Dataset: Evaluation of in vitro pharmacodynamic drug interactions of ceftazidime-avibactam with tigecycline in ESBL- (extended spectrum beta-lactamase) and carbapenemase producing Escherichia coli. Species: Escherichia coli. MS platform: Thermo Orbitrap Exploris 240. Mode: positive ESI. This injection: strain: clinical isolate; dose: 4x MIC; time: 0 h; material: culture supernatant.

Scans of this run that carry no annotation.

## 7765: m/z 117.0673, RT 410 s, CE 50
strong (>30%): 71.0683
medium (5-30%): 70.0650

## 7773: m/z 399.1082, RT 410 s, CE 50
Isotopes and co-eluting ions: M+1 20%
strong (>30%): 194.0499 143.0026
medium (5-30%): 70.0650 124.9920
weak (<5%): 196.0664 240.0553 152.9985 224.0609 172.0055 127.0075

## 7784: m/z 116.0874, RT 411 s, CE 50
strong (>30%): 70.0650

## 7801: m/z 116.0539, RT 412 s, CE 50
strong (>30%): 70.0650

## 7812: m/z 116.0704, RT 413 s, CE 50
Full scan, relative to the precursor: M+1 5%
strong (>30%): 70.0650
medium (5-30%): 116.0705

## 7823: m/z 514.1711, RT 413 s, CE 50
strong (>30%): 70.0651 194.0502
medium (5-30%): 259.9782 72.0815 339.0461 268.1245 147.1445 231.0692 143.0030

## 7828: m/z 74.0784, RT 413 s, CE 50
strong (>30%): 74.0784
medium (5-30%): 56.0493
weak (<5%): 57.0334 46.0644

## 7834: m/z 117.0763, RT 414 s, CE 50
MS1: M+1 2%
strong (>30%): 71.0683
medium (5-30%): 70.0650 117.0740

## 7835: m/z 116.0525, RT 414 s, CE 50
strong (>30%): 70.0650

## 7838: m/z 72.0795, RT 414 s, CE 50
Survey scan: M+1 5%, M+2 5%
strong (>30%): 55.0541 72.0806
medium (5-30%): 57.0572
weak (<5%): 53.0384 56.0494

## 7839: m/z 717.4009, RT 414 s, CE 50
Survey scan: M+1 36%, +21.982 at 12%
strong (>30%): 183.1489 86.0963 211.1434
medium (5-30%): 358.1982 261.1454 632.6580 421.9790 480.5506 133.9594

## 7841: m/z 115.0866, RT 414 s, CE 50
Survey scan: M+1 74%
strong (>30%): 70.0650

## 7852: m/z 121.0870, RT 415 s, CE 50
strong (>30%): 74.0784
medium (5-30%): 121.0872
weak (<5%): 104.0574

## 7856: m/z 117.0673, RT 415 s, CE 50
strong (>30%): 71.0683
medium (5-30%): 70.0650

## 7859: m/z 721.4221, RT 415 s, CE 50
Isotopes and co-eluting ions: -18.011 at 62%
strong (>30%): 86.0962 185.1652
medium (5-30%): 87.0997 204.1441 228.1703 214.8315

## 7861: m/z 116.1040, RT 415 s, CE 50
strong (>30%): 70.0650

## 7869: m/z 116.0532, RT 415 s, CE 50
strong (>30%): 70.0650

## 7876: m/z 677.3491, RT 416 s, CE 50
strong (>30%): 221.0924 225.9728 478.3423 469.6606

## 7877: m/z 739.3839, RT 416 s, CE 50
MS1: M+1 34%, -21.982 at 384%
strong (>30%): 380.1790 382.1945
medium (5-30%): 170.0425 152.0322 251.1359
weak (<5%): 290.1501 227.9300 164.0682 150.0538 286.1451

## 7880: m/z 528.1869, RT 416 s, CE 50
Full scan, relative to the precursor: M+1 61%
strong (>30%): 228.4239 70.0651 228.3797
medium (5-30%): 228.4744 352.7626 161.0500 106.5877

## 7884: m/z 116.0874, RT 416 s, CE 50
strong (>30%): 70.0650

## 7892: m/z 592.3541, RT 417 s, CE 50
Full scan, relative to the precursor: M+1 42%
strong (>30%): 70.0651 119.1287 337.9459 201.1279 67.8975

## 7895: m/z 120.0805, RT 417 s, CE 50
strong (>30%): 120.0806 103.0541
medium (5-30%): 56.0494 74.0599 93.0696 74.0783 91.0540
weak (<5%): 73.0751 77.0384 102.0546

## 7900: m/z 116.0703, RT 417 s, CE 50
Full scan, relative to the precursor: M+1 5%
strong (>30%): 70.0650
medium (5-30%): 116.0704

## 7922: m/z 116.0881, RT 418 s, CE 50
strong (>30%): 70.0650

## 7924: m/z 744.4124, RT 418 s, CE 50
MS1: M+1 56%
strong (>30%): 183.1491 86.0966 187.1075 199.1082 241.1702
medium (5-30%): 381.0194

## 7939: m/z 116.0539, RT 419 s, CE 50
strong (>30%): 70.0650

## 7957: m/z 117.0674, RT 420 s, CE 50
strong (>30%): 71.0683
medium (5-30%): 70.0650

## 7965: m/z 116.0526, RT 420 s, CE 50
strong (>30%): 70.0650

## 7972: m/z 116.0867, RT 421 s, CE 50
strong (>30%): 70.0650

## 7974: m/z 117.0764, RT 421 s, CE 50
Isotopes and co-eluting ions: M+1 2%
strong (>30%): 71.0683
medium (5-30%): 70.0650 117.0740

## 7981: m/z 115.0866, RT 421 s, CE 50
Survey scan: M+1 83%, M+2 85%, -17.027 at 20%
strong (>30%): 70.0650
weak (<5%): 115.0866

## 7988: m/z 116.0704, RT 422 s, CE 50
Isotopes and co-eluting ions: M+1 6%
strong (>30%): 70.0650
medium (5-30%): 116.0704

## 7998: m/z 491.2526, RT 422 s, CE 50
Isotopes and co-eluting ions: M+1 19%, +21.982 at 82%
strong (>30%): 70.0650 99.0928 341.9788 389.7119

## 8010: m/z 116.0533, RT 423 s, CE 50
strong (>30%): 70.0650

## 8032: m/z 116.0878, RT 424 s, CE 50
strong (>30%): 70.0650

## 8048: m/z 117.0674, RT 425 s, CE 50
strong (>30%): 71.0683
medium (5-30%): 70.0650
weak (<5%): 72.0804

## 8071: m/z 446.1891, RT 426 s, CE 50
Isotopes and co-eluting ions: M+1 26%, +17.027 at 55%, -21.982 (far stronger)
strong (>30%): 333.1080 446.1926 86.0959 249.9245 72.0806 70.0649 338.7439

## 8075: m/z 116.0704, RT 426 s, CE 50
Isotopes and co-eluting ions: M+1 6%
strong (>30%): 70.0650
medium (5-30%): 116.0704

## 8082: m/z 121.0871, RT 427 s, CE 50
strong (>30%): 74.0784 121.0852
medium (5-30%): 104.0576
weak (<5%): 103.0545 93.0700 56.0494 77.0388 91.0541 94.0734 95.0493

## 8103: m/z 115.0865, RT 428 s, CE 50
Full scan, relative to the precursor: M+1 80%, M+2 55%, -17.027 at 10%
strong (>30%): 70.0650
weak (<5%): 115.0864 97.0759

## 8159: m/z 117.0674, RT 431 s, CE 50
strong (>30%): 71.0683
medium (5-30%): 70.0650
weak (<5%): 72.0807

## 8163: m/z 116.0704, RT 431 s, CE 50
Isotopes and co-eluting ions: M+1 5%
strong (>30%): 70.0650
medium (5-30%): 116.0704

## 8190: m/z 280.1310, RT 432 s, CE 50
strong (>30%): 70.0650 71.0683

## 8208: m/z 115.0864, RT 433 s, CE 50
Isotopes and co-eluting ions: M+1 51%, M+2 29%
strong (>30%): 70.0650
weak (<5%): 115.0862 97.0761

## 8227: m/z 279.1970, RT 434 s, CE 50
strong (>30%): 70.0650

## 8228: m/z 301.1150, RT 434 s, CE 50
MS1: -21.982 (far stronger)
strong (>30%): 204.0630 70.0650 98.0964 97.0283 301.1179 138.0534 86.0965 72.0810

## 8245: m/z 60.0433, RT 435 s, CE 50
strong (>30%): 60.0443
medium (5-30%): 43.0178 42.0337
weak (<5%): 53.2937 56.7922 44.1387 51.8952

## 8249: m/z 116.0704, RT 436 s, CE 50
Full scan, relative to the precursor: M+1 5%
strong (>30%): 70.0650
medium (5-30%): 116.0705

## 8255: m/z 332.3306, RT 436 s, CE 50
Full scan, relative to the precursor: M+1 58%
strong (>30%): 91.0541 332.3308 58.0650
medium (5-30%): 240.2681 86.0962
weak (<5%): 70.0651 157.1329 256.8902 227.1366 194.0791

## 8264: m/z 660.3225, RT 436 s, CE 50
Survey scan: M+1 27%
strong (>30%): 70.0649 228.4341 228.3861
medium (5-30%): 279.1343 228.4873 228.5325 119.4836 268.2888 228.3406 228.5777

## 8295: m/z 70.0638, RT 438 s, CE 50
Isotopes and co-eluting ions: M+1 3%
strong (>30%): 70.0650
weak (<5%): 43.0541 68.0492

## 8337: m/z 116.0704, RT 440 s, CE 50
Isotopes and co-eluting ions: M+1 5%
strong (>30%): 70.0650
medium (5-30%): 116.0705

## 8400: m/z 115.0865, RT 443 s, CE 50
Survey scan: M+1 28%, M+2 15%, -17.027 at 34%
strong (>30%): 70.0650
medium (5-30%): 115.0864
weak (<5%): 97.0759

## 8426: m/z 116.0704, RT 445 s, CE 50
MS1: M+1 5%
strong (>30%): 70.0650
medium (5-30%): 116.0705

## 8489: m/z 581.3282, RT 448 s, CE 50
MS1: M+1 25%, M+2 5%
strong (>30%): 292.1651 275.1393 107.0491 70.0652 84.0810 85.0398 126.9027
medium (5-30%): 379.7822 370.7911 390.7029

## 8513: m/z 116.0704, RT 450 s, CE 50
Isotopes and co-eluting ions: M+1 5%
strong (>30%): 70.0650
medium (5-30%): 116.0705

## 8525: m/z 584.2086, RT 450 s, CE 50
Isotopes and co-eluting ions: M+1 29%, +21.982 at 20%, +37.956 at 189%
strong (>30%): 228.4333 228.4026 75.5839 72.3625 72.0429 528.2948 150.2021 110.0881 104.8235

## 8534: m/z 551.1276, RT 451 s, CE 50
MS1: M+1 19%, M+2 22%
strong (>30%): 295.0456
medium (5-30%): 193.9978 251.0200
weak (<5%): 386.1445

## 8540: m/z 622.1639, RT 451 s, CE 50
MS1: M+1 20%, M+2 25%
strong (>30%): 366.0816 228.4092
medium (5-30%): 322.0561 235.6987 97.7690 89.3397 318.5121 90.2791 235.0536 169.3695

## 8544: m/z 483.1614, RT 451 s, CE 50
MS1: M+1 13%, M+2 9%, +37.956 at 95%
strong (>30%): 228.4261
medium (5-30%): 228.3944 133.9817 271.9301 187.5269 75.7845 60.1290 240.6958 110.8169 51.3835

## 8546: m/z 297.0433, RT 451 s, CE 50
strong (>30%): 120.0808 121.0841
medium (5-30%): 122.0874 257.8717

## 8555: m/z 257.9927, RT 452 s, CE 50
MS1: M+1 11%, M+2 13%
strong (>30%): 98.0965 70.0651 99.1005 257.9929 71.0684 84.0805 225.8252 80.8857
medium (5-30%): 88.8761

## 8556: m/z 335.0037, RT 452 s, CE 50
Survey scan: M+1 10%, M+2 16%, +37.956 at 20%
strong (>30%): 228.4075 228.4389
medium (5-30%): 172.3072 307.2817 142.4033

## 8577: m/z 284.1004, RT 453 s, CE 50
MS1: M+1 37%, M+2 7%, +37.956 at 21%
strong (>30%): 228.4039 228.4364
medium (5-30%): 228.9519 102.1491 207.3692 75.4936 88.8277 120.3435 142.6524 97.7378

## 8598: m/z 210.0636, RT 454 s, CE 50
strong (>30%): 111.6810 86.8235 64.5866 79.9766 208.2981 176.7935

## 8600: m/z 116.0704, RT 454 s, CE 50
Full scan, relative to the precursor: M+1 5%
strong (>30%): 70.0650
medium (5-30%): 116.0705

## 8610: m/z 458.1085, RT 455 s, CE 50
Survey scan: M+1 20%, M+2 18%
strong (>30%): 243.9176 458.1135 414.0778
medium (5-30%): 58.0478

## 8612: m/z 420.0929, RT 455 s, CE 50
strong (>30%): 291.0526 420.0913 417.0984 61.9394

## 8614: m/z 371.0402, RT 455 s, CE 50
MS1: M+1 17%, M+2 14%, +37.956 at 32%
strong (>30%): 84.0807 129.1026 70.0652
medium (5-30%): 60.0832

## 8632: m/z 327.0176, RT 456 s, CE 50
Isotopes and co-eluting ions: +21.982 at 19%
strong (>30%): 228.4083
medium (5-30%): 228.4398 114.0546 311.5603 144.5113 125.0026 124.3239 125.8228 50.5368

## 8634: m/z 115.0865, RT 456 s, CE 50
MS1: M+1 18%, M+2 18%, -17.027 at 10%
strong (>30%): 70.0650
medium (5-30%): 115.0868
weak (<5%): 97.0758 93.8856

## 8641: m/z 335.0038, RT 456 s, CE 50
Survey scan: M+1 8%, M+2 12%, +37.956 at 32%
strong (>30%): 228.4264 228.4004 258.4057 205.9617 77.8804

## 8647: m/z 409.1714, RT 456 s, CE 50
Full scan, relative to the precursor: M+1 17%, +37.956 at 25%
strong (>30%): 120.0808 110.0713 84.0807 86.0964 121.0845 95.0602 97.0284 147.1120 61.0029 303.8404

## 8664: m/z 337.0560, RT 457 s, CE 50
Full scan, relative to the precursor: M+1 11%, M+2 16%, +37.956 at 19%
strong (>30%): 208.0143 337.0558 78.0318 120.1015 159.1412
medium (5-30%): 147.1501

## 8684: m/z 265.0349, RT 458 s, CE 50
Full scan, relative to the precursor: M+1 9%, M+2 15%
strong (>30%): 120.0807 72.0807
medium (5-30%): 70.0652 103.0546

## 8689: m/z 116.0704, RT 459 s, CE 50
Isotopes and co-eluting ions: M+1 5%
strong (>30%): 70.0650
medium (5-30%): 116.0705

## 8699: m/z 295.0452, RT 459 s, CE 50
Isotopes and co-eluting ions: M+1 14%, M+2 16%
strong (>30%): 120.0805 228.4049
medium (5-30%): 136.0755 228.4359 64.3896 151.6565

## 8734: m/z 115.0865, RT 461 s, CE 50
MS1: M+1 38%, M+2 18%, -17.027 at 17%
strong (>30%): 70.0650
medium (5-30%): 115.0864
weak (<5%): 97.0757

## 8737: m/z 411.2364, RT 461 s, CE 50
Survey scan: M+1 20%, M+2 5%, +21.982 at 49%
strong (>30%): 70.0652 311.9916 255.2838 83.9643 212.8235

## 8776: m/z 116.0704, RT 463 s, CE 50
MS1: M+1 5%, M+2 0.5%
strong (>30%): 70.0650
medium (5-30%): 116.0705

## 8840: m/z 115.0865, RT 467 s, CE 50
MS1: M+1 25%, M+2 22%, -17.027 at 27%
strong (>30%): 70.0650
medium (5-30%): 115.0863
weak (<5%): 97.0763 69.0696 86.9167

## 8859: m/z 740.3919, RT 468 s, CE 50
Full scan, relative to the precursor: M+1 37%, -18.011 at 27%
strong (>30%): 127.0868 155.0820 183.1501 238.1175 286.1750 505.2793
medium (5-30%): 320.6793 290.8146 504.6747

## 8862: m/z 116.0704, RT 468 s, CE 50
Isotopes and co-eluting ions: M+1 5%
strong (>30%): 70.0650
medium (5-30%): 116.0705

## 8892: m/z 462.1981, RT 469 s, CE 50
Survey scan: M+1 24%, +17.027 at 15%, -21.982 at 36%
strong (>30%): 70.0652 90.0213 182.8182 120.9465

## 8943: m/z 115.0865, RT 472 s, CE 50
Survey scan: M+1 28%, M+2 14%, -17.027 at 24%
strong (>30%): 70.0650
medium (5-30%): 115.0864
weak (<5%): 97.0762 60.0395 87.0919

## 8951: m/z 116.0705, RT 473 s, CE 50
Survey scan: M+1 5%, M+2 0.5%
strong (>30%): 70.0650
medium (5-30%): 116.0706

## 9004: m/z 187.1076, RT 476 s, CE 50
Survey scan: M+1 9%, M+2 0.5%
strong (>30%): 70.0650
weak (<5%): 187.1073

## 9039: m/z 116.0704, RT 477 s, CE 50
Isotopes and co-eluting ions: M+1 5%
strong (>30%): 70.0650
medium (5-30%): 116.0705

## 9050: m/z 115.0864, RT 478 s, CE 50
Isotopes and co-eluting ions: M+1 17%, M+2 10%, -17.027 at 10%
strong (>30%): 70.0650
medium (5-30%): 115.0864
weak (<5%): 55.0542 97.0762 72.0805 98.0599 52.9721

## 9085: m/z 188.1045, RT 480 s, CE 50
strong (>30%): 70.0650 71.0683

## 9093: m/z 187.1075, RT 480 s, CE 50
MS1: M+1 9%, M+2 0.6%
strong (>30%): 70.0650
weak (<5%): 187.1072

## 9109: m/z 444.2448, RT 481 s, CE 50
strong (>30%): 72.0808 173.1283 118.0873
medium (5-30%): 154.0415

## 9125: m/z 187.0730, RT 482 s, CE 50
strong (>30%): 70.0650

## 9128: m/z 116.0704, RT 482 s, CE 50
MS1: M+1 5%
strong (>30%): 70.0650
medium (5-30%): 116.0705

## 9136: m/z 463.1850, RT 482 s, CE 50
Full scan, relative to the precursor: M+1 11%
strong (>30%): 228.4172 70.0650
medium (5-30%): 163.7207 86.1013 277.9349 71.1896 98.4529 66.5708 101.5173

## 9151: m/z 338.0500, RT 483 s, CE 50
strong (>30%): 228.4323 228.3998
medium (5-30%): 57.8805 51.7420 105.6130 79.3883 66.0825 73.0643 102.0423 70.7219

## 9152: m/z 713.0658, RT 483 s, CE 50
strong (>30%): 228.4023 228.4348
medium (5-30%): 148.2930 99.2914 243.1744

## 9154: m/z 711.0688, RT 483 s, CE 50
strong (>30%): 228.4054 228.4377
medium (5-30%): 97.6030 235.9954 87.9827

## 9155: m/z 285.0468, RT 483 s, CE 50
strong (>30%): 140.1432 84.0807 158.1127 50.0280

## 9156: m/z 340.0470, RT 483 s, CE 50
strong (>30%): 70.0650 110.0713 59.8984 181.1351 207.9622 66.9125

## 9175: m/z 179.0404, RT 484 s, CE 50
strong (>30%): 103.9412 135.0854 58.9382 162.1429

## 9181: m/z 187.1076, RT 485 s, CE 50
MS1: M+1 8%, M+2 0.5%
strong (>30%): 70.0650
weak (<5%): 187.1078

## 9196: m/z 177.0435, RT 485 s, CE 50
strong (>30%): 168.5225 162.7246 40.5114 40.6209 173.2910

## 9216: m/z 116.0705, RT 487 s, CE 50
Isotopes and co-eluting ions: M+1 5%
strong (>30%): 70.0650
medium (5-30%): 116.0705

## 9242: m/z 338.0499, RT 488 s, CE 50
strong (>30%): 86.0963 84.0807 69.0698 298.6783 69.0870 70.0650 91.0545

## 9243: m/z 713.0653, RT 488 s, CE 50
strong (>30%): 111.0678 291.2533 161.0015 424.9877 586.9114 536.4030

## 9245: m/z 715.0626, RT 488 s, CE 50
strong (>30%): 228.4070 179.6308 88.8227 113.9045
medium (5-30%): 110.0537

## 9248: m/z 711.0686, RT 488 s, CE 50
strong (>30%): 228.4161
medium (5-30%): 279.0563 193.1422 139.4512 113.5248

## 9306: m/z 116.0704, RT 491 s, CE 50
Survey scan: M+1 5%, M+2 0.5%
strong (>30%): 70.0650
medium (5-30%): 116.0705

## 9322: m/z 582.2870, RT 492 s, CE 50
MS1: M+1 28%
strong (>30%): 70.0651 86.0600 403.0132 95.0786 457.3943 210.1493 125.1093

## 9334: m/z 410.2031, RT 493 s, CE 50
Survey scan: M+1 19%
strong (>30%): 80.9478
medium (5-30%): 90.9767 174.0146 155.1196 157.0430 109.0513

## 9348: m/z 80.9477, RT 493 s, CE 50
strong (>30%): 80.9477
weak (<5%): 66.9773 77.3084

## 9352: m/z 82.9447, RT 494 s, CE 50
strong (>30%): 82.9447
weak (<5%): 59.2874 46.2498

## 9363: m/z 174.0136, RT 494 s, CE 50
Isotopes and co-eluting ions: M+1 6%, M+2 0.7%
strong (>30%): 174.0135
medium (5-30%): 41.1137 42.4563 48.9359 50.3330

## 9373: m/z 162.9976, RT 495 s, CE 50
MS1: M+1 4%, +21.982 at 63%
strong (>30%): 62.9817
medium (5-30%): 44.3073 101.6256 128.3874

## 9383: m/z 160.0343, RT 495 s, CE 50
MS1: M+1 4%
strong (>30%): 160.0342
medium (5-30%): 90.9766 91.9797 60.0510
weak (<5%): 99.0275

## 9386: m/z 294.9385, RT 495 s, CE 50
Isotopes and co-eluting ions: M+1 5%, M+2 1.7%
strong (>30%): 90.9765 228.4258
medium (5-30%): 158.9642 228.3947 136.0761 57.2821
weak (<5%): 94.3341
